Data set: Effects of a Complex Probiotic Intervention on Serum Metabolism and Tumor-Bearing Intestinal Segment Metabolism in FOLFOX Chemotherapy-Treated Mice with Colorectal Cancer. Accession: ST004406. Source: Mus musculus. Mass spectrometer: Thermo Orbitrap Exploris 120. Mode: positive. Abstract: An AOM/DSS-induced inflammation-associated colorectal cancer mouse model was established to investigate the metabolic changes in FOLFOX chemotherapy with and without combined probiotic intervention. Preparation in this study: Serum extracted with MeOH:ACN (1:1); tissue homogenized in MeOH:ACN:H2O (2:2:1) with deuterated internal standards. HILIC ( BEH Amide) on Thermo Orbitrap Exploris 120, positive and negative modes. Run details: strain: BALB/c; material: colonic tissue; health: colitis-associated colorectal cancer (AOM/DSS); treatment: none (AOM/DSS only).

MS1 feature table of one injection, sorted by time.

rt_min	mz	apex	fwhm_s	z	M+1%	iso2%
1.30	198.010	1.2e5	16	-	-	-
1.30	199.970	1.2e5	5	-	-	-
1.30	115.957	1.2e5	11	-	-	-
1.30	337.237	1.1e5	9	-	-	-
1.30	319.226	1.1e5	7	-	-	-
1.30	240.095	1.1e5	3	-	-	-
1.30	205.075	1.0e5	5	-	-	-
1.30	848.556	1.0e5	20	-	-	-
1.30	331.030	1.0e5	4	-	-	-
1.30	527.435	1.0e5	51	-	-	-
1.31	482.421	1.8e6	6	1	36	-
1.31	162.066	6.0e5	27	-	-	-
1.31	297.126	4.6e5	5	-	-	-
1.31	181.009	4.5e5	7	-	-	-
1.31	196.983	4.2e5	7	-	-	-
1.31	258.108	3.3e5	5	-	-	-
1.31	212.957	2.1e5	7	-	-	-
1.31	136.048	1.5e5	7	-	-	-
1.31	796.524	1.5e5	20	-	-	-
1.31	195.099	1.4e5	8	-	-	-
1.31	267.009	1.3e5	9	-	-	-
1.31	84.064	1.2e5	31	-	-	-
1.31	766.537	1.2e5	22	-	-	-
1.31	98.096	1.0e5	56	-	-	-
1.32	554.287	5.1e5	7	1	32	-
1.32	227.125	2.1e5	5	-	-	-
1.32	143.081	2.0e5	6	-	-	-
1.32	762.594	1.9e5	22	-	-	-
1.32	241.129	1.8e5	5	-	-	-
1.32	82.945	1.4e5	17	-	-	-
1.32	371.166	1.2e5	6	-	-	-
1.33	118.032	7.4e5	31	-	-	-
1.33	272.100	1.9e5	12	-	-	-
1.33	158.981	1.6e5	17	-	-	-
1.33	220.096	1.3e5	5	-	-	-
1.33	552.365	1.1e5	7	-	-	-
1.34	343.295	2.0e6	6	1	21	-
1.34	240.232	2.2e5	6	-	-	-
1.34	377.230	1.1e5	6	-	-	-
1.34	228.159	1.1e5	5	-	-	-
1.34	152.983	1.0e5	13	-	-	-
1.35	139.050	1.6e6	5	1	5	-
1.35	538.280	7.1e5	5	1	28	-
1.35	516.298	5.7e5	5	1	31	-
1.35	561.356	4.9e5	5	1	39	-
1.35	480.277	4.3e5	5	1	27	-
1.35	652.337	3.8e5	5	1	39	-
1.35	121.039	3.5e5	5	-	-	-
1.35	498.288	3.1e5	5	1	36	-
1.35	352.165	1.9e5	7	-	-	-
1.35	552.269	1.4e5	8	-	-	-
1.35	583.340	1.4e5	5	-	-	-
1.35	568.243	1.4e5	7	-	-	-
1.35	674.318	1.1e5	3	-	-	-
1.36	480.404	1.8e6	7	1	33	-
1.36	530.287	9.7e5	7	1	28	-
1.36	302.088	8.8e5	19	-	-	-
1.36	554.255	5.9e5	5	1	30	14
1.36	96.922	5.2e5	18	-	-	-
1.36	125.071	2.9e5	27	-	-	-
1.36	576.237	2.6e5	5	-	-	-
1.36	258.144	2.1e5	10	-	-	-
1.36	464.373	2.1e5	6	1	33	-
1.36	193.144	1.9e5	35	-	-	-
1.36	560.263	1.4e5	5	-	-	-
1.36	599.313	1.3e5	5	-	-	-
1.36	592.210	1.1e5	4	-	-	-
1.36	341.243	1.0e5	4	-	-	-
1.38	476.373	1.3e6	7	1	33	-
1.38	112.896	4.7e5	17	-	-	-
1.38	80.948	3.4e5	20	-	-	-
1.38	422.210	2.1e5	8	1	37	-
1.38	98.919	1.8e5	18	-	-	-
1.39	472.342	5.0e5	7	1	37	-
1.39	531.310	4.3e5	5	1	28	-
1.39	478.389	4.0e5	7	1	34	-
1.39	74.060	2.7e5	29	-	-	-
1.39	508.303	1.8e5	7	-	-	-
1.39	141.102	1.5e5	27	-	-	-
1.39	114.892	1.4e5	17	-	-	-
1.39	536.265	1.2e5	3	-	-	-
1.39	776.557	1.2e5	25	1	50	-
1.39	514.283	1.1e5	5	-	-	-
1.40	440.373	5.0e5	9	1	32	-
1.40	162.059	1.4e5	3	-	-	-
1.41	127.073	1.5e5	5	-	-	-
1.42	87.055	2.3e5	37	-	-	-
1.42	253.093	2.2e5	5	-	-	-
1.42	438.358	1.4e5	9	-	-	-
1.42	179.081	1.1e5	27	-	-	-
1.42	231.076	1.0e5	7	-	-	-
1.42	362.121	9.8e4	3	-	-	-
1.43	226.082	1.5e6	5	1	10	-
1.43	291.049	7.9e5	5	1	10	-
1.43	275.075	4.7e5	5	-	-	-
1.43	442.389	3.7e5	6	1	31	-
1.43	248.064	3.3e5	5	-	-	-
1.43	409.198	3.1e5	7	1	23	-
1.43	264.038	3.0e5	5	-	-	-
1.43	416.300	2.9e5	5	1	27	-
1.43	804.551	2.0e5	18	-	-	-
1.43	725.530	1.8e5	21	-	-	-
1.43	832.582	1.5e5	21	-	-	-
1.43	303.092	1.5e5	14	-	-	-
1.44	136.062	2.0e6	30	-	-	-
1.44	353.232	8.8e5	5	1	22	-
1.44	163.050	6.6e5	37	-	-	-
1.44	165.065	3.4e5	39	-	-	-
1.44	393.224	3.0e5	6	1	29	-
1.44	622.408	2.9e5	14	1	38	-
1.44	474.358	2.4e5	6	1	32	-
1.44	164.082	1.4e5	25	-	-	-
1.44	75.055	1.3e5	27	-	-	-
1.44	820.524	1.3e5	19	-	-	-
1.44	753.561	1.1e5	22	-	-	-
1.45	494.361	1.9e5	5	-	-	-
1.45	190.050	1.2e5	4	-	-	-
1.45	772.524	1.1e5	21	-	-	-
1.47	450.358	2.0e6	6	1	30	-
1.47	128.143	6.4e5	15	1	10	-
1.47	780.550	2.1e5	19	-	-	-
1.47	289.150	1.6e5	9	-	-	-
1.47	470.325	1.5e5	5	-	-	-
1.47	305.124	1.3e5	7	-	-	-
1.48	306.965	7.8e5	5	1	11	12
1.48	264.053	7.0e5	5	-	-	-
1.48	424.305	5.8e5	7	1	28	14
1.48	140.118	5.2e5	31	-	-	-
1.48	236.018	4.1e5	4	-	-	-
1.48	220.044	3.8e5	4	-	-	-
1.48	156.040	3.3e5	4	-	-	-
1.48	341.122	3.2e5	5	-	-	-
1.48	303.166	2.8e5	5	-	-	-
1.48	325.148	2.4e5	5	-	-	-
1.48	314.066	2.3e5	5	-	-	-
1.48	284.983	1.9e5	5	-	-	-
1.48	334.100	1.6e5	3	-	-	-
1.48	218.989	1.3e5	3	-	-	-
1.48	445.235	1.2e5	5	-	-	-
1.48	798.538	1.2e5	21	-	-	-
1.48	361.991	1.2e5	6	-	-	-
1.48	792.551	1.1e5	19	1	54	-
1.48	381.223	1.0e5	5	-	-	-
1.48	344.921	9.9e4	3	-	-	-
1.49	290.991	5.0e5	5	-	-	-
1.49	269.009	5.0e5	5	-	-	-
1.49	322.938	3.0e5	5	-	-	-
1.49	178.071	2.7e5	39	-	-	-
1.49	203.015	1.6e5	5	-	-	-
1.49	756.552	1.4e5	24	1	55	-
1.49	258.023	1.2e5	5	-	-	-
1.49	305.028	1.2e5	29	-	-	-
1.49	328.947	1.1e5	4	-	-	-
1.50	446.326	4.4e5	7	1	29	-
1.50	381.264	1.4e5	4	-	-	-
1.50	74.094	1.3e5	18	-	-	-
1.50	175.954	1.2e5	21	-	-	-
1.50	159.076	1.2e5	26	-	-	-
1.50	330.040	1.2e5	5	-	-	-
1.51	538.350	2.7e5	5	1	34	-
1.51	365.134	1.6e5	7	-	-	-
1.51	105.066	1.3e5	7	-	-	-
1.52	113.046	3.5e5	31	-	-	-
1.52	116.143	1.6e5	69	-	-	-
1.52	159.017	1.3e5	25	-	-	-
1.53	265.154	1.7e6	5	1	15	-
1.53	412.342	5.2e5	7	1	25	-
1.53	468.345	1.8e5	5	-	-	-
1.54	171.028	6.4e5	4	-	-	-
1.54	376.189	1.9e5	5	-	-	-
1.54	410.326	1.2e5	5	-	-	-
1.54	164.057	1.1e5	7	-	-	-
1.54	195.149	1.1e5	35	-	-	-
1.54	480.277	1.1e5	4	-	-	-
1.55	155.054	1.8e6	4	-	-	-
1.55	133.072	1.4e6	4	-	-	-
1.55	271.092	4.1e5	4	-	-	-
1.55	126.066	3.5e5	6	-	-	-
1.55	594.376	2.8e5	10	-	-	-
1.55	421.247	2.5e5	5	-	-	-
1.55	478.330	2.3e5	4	-	-	-
1.55	90.066	1.8e5	3	-	-	-
1.55	131.081	1.5e5	21	-	-	-
1.56	263.142	2.0e6	7	1	10	4
1.56	185.963	7.4e5	3	-	-	-
1.56	201.937	7.1e5	4	-	-	-
1.56	123.988	4.2e5	4	-	-	-
1.56	217.911	4.1e5	4	-	-	-
1.56	438.297	1.9e5	3	-	-	-
1.56	204.995	1.5e5	3	-	-	-
1.56	286.914	1.1e5	3	-	-	-
1.56	220.972	9.9e4	3	-	-	-
1.58	807.636	4.0e5	7	1	50	-
1.58	70.065	3.7e5	17	-	-	-
1.58	608.392	1.9e5	10	-	-	-
1.58	85.029	1.2e5	6	-	-	-
1.58	302.888	1.2e5	3	-	-	-
1.59	835.665	8.9e5	5	1	48	14
1.59	422.326	6.1e5	5	1	26	-
1.59	851.638	5.3e5	5	1	54	20
1.59	113.071	4.7e5	18	-	-	-
1.59	90.410	2.2e5	5	-	-	-
1.59	318.181	2.2e5	6	-	-	-
1.59	244.190	2.1e5	6	-	-	-
1.59	580.361	1.7e5	8	-	-	-
1.59	186.112	1.6e5	9	-	-	-
1.59	90.521	1.1e5	3	-	-	-
1.60	809.652	1.9e6	5	1	53	-
1.60	833.650	1.1e6	5	1	52	-
1.60	849.624	6.7e5	5	1	47	-
1.60	799.668	4.1e5	5	1	54	21
1.60	90.186	3.7e5	4	-	-	-
1.60	182.048	3.4e5	4	-	-	-
1.60	384.310	2.3e5	5	1	30	-
1.60	831.635	2.3e5	5	1	46	-
1.60	225.090	2.3e5	4	-	-	-
1.60	219.076	2.1e5	9	-	-	-
1.60	90.297	1.7e5	4	-	-	-
1.60	229.060	1.6e5	5	-	-	-
1.60	245.034	1.6e5	4	-	-	-
1.60	847.608	1.4e5	4	-	-	-
1.60	535.287	1.2e5	6	1	42	-
1.61	590.454	7.6e5	4	1	35	13
1.61	464.386	3.3e5	4	1	36	-
1.61	394.295	2.9e5	6	-	-	-
1.61	452.314	2.6e5	4	-	-	-
1.61	158.972	1.8e5	25	-	-	-
1.61	180.088	1.6e5	4	-	-	-
1.61	797.653	1.5e5	4	1	53	-
1.61	551.264	9.9e4	5	-	-	-
1.62	785.652	1.6e6	5	1	48	27
1.62	312.130	6.1e5	4	-	-	-
1.62	743.545	3.2e5	4	1	57	21
1.62	805.620	2.6e5	4	1	38	-
1.62	823.607	1.2e5	3	1	47	-
1.62	154.097	1.2e5	5	-	-	-
1.63	783.637	1.7e6	4	1	46	-
1.63	396.311	7.2e5	4	1	24	-
1.63	431.275	3.6e5	4	1	27	-
1.63	588.438	3.0e5	3	-	-	-
1.63	564.438	3.0e5	5	1	38	-
1.63	576.439	2.4e5	4	-	-	-
1.63	142.976	1.7e5	18	-	-	-
1.63	476.333	1.5e5	3	-	-	-
1.63	381.311	1.3e5	3	-	-	-
1.63	382.295	1.3e5	3	-	-	-
1.63	821.593	1.1e5	3	-	-	-
1.64	112.050	1.9e6	6	1	4	-
1.64	759.635	7.4e5	5	1	39	9
1.64	139.914	4.7e5	18	-	-	-
1.64	335.127	3.2e5	4	-	-	-
1.64	380.185	2.9e5	4	-	-	-
1.64	416.301	2.5e5	10	-	-	-
1.64	781.622	2.1e5	5	1	50	-
1.64	779.605	1.9e5	4	1	53	-
1.64	691.575	1.2e5	3	-	-	-
1.64	134.032	1.0e5	4	-	-	-
1.65	757.622	1.6e6	5	1	50	-
1.65	124.024	1.0e6	26	-	-	-
1.65	184.003	8.4e5	19	-	-	-
1.65	267.072	6.4e5	31	-	-	-
1.65	123.941	5.2e5	19	-	-	-
1.65	392.279	4.3e5	5	1	30	-
1.65	281.099	3.2e5	4	-	-	-
1.65	102.091	1.7e5	11	-	-	-
1.65	584.406	1.3e5	3	-	-	-
1.65	795.576	1.2e5	4	1	58	-
1.65	224.892	1.1e5	15	-	-	-
1.67	370.295	1.6e6	5	1	22	-
1.67	562.423	1.2e6	4	1	31	-
1.67	107.967	6.4e5	15	-	-	-
1.67	168.025	6.0e5	19	1	13	-
1.67	74.098	3.5e5	3	-	-	-
1.67	88.050	3.3e5	35	-	-	-
1.67	745.622	1.7e5	4	-	-	-
1.67	126.022	1.7e5	25	-	-	-
1.67	208.918	1.3e5	6	-	-	-
1.67	415.291	1.2e5	3	-	-	-
1.67	677.560	1.0e5	3	-	-	-
1.68	298.114	1.2e6	5	1	12	-
1.68	286.089	1.2e6	5	1	10	-
1.68	302.063	1.0e6	5	1	11	8
1.68	387.041	2.5e5	5	-	-	-
1.68	293.059	2.2e5	15	-	-	-
1.68	336.070	2.1e5	4	-	-	-
1.68	337.237	2.1e5	3	-	-	-
1.68	360.022	1.8e5	4	-	-	-
1.68	320.097	1.7e5	3	-	-	-
1.68	371.067	1.5e5	3	-	-	-
1.68	344.048	1.4e5	4	-	-	-
1.68	414.321	1.2e5	3	-	-	-
1.69	753.589	9.1e5	4	1	44	15
1.69	379.295	8.5e5	4	1	26	-
1.69	751.573	7.8e5	4	1	45	-
1.69	769.561	6.8e5	3	1	42	20
1.69	560.407	5.8e5	4	1	40	-
1.69	767.545	5.1e5	4	1	76	-
1.69	570.389	3.7e5	3	-	-	-
1.69	558.389	3.1e5	3	-	-	-
1.69	598.387	3.0e5	5	1	47	-
1.69	586.362	2.2e5	3	-	-	-
1.69	743.606	2.2e5	4	-	-	-
1.69	436.355	2.0e5	4	-	-	-
1.69	179.118	1.6e5	38	-	-	-
1.69	692.363	1.6e5	3	-	-	-
1.69	530.212	1.5e5	3	-	-	-
1.69	209.165	1.1e5	27	-	-	-
1.69	85.076	1.1e5	21	-	-	-
1.70	329.149	1.3e6	4	1	19	-
1.70	546.391	1.1e6	3	1	35	-
1.70	368.279	5.0e5	4	1	28	-
1.70	81.290	4.4e5	4	-	-	-
1.70	600.402	4.1e5	4	1	41	-
1.70	81.066	4.0e5	4	-	-	-
1.70	115.086	3.9e5	7	-	-	-
1.70	739.572	2.8e5	3	-	-	-
1.70	98.975	2.5e5	31	-	-	-
1.70	418.316	2.4e5	7	-	-	-
1.70	81.401	1.9e5	3	-	-	-
1.70	81.178	1.8e5	3	-	-	-
1.70	100.112	1.5e5	35	-	-	-
1.70	200.023	1.4e5	19	-	-	-
1.70	155.118	1.3e5	31	-	-	-
1.71	205.060	1.4e6	9	-	-	-
1.71	522.392	1.4e6	4	1	31	-
1.71	183.061	1.2e6	31	-	-	-
1.71	810.532	4.6e5	4	1	46	-
1.71	358.295	3.5e5	3	-	-	-
1.71	842.480	2.4e5	4	-	-	-
1.71	556.374	2.3e5	3	-	-	-
1.71	302.214	2.1e5	3	-	-	-
1.71	687.408	1.8e5	4	-	-	-
1.71	356.279	1.6e5	5	-	-	-
1.71	736.572	1.3e5	4	-	-	-
1.72	723.541	1.8e6	3	1	44	-
1.72	714.559	1.4e6	3	2	80	-
1.72	78.398	1.3e6	3	-	-	-
1.72	739.514	1.3e6	3	1	41	-
1.72	184.073	1.3e6	9	-	-	-
1.72	167.048	1.1e6	28	-	-	-
1.72	199.001	1.1e6	35	-	-	-
1.72	722.546	8.2e5	3	2	109	-
1.72	158.012	6.7e5	35	-	-	-
1.72	826.507	6.5e5	4	1	44	-
1.72	80.618	6.4e5	4	-	-	-
1.72	1066.349	6.2e5	3	-	-	-
1.72	726.057	5.9e5	3	-	-	-
1.72	542.358	5.9e5	3	1	39	-
1.72	78.063	5.5e5	3	-	-	-
1.72	988.655	5.4e5	3	1	59	-
1.72	82.393	5.0e5	3	-	-	-
1.72	558.332	4.6e5	3	-	-	-
1.72	596.372	4.1e5	3	-	-	-
1.72	1004.627	4.1e5	3	-	-	-
1.72	610.325	3.9e5	3	-	-	-
1.72	1109.844	3.9e5	3	-	-	-
1.72	1066.850	3.9e5	3	-	-	-
1.72	788.541	3.8e5	3	1	60	49
1.72	761.629	3.6e5	3	-	-	-
1.72	383.789	3.5e5	3	2	66	-
1.72	594.352	3.4e5	3	-	-	-
1.72	785.564	3.3e5	3	-	-	-
1.72	804.517	3.2e5	4	1	53	-
1.72	391.777	2.9e5	3	-	-	-
1.72	552.343	2.8e5	3	-	-	-
1.72	80.729	2.6e5	3	-	-	-
1.72	175.896	2.4e5	3	-	-	-
1.72	733.541	2.4e5	3	-	-	-
1.72	304.165	2.4e5	3	-	-	-
1.72	801.542	2.2e5	3	-	-	-
1.72	781.549	2.2e5	4	-	-	-
1.72	371.264	2.0e5	3	-	-	-
1.72	166.055	2.0e5	8	-	-	-
1.72	89.071	1.4e5	9	-	-	-
1.72	157.974	1.3e5	23	-	-	-
1.72	556.442	1.1e5	16	-	-	-
1.73	711.542	5.1e5	3	1	41	-
1.73	727.515	3.4e5	3	-	-	-
1.73	111.091	2.6e5	76	-	-	-
1.73	399.285	2.3e5	3	-	-	-
1.73	551.388	2.3e5	3	-	-	-
1.73	410.290	1.9e5	3	-	-	-
1.73	152.056	1.9e5	3	-	-	-
1.73	225.029	1.7e5	10	-	-	-
1.73	714.054	1.4e5	3	-	-	-
1.73	186.036	1.2e5	7	-	-	-
1.73	275.277	1.1e5	30	-	-	-
1.73	333.119	1.0e5	5	-	-	-
1.74	590.321	2.1e6	3	1	40	-
1.74	87.044	1.1e6	3	-	-	-
1.74	142.035	1.0e6	28	-	-	-
1.74	76.618	4.1e5	3	-	-	-
1.74	154.167	2.0e5	3	-	-	-
1.74	554.357	1.8e5	3	-	-	-
1.74	206.064	1.6e5	5	-	-	-
1.74	366.263	1.6e5	4	-	-	-
1.74	209.052	1.5e5	15	-	-	-
1.74	175.086	1.2e5	34	-	-	-
1.74	177.138	1.2e5	28	-	-	-
1.75	516.342	1.8e6	3	1	34	-
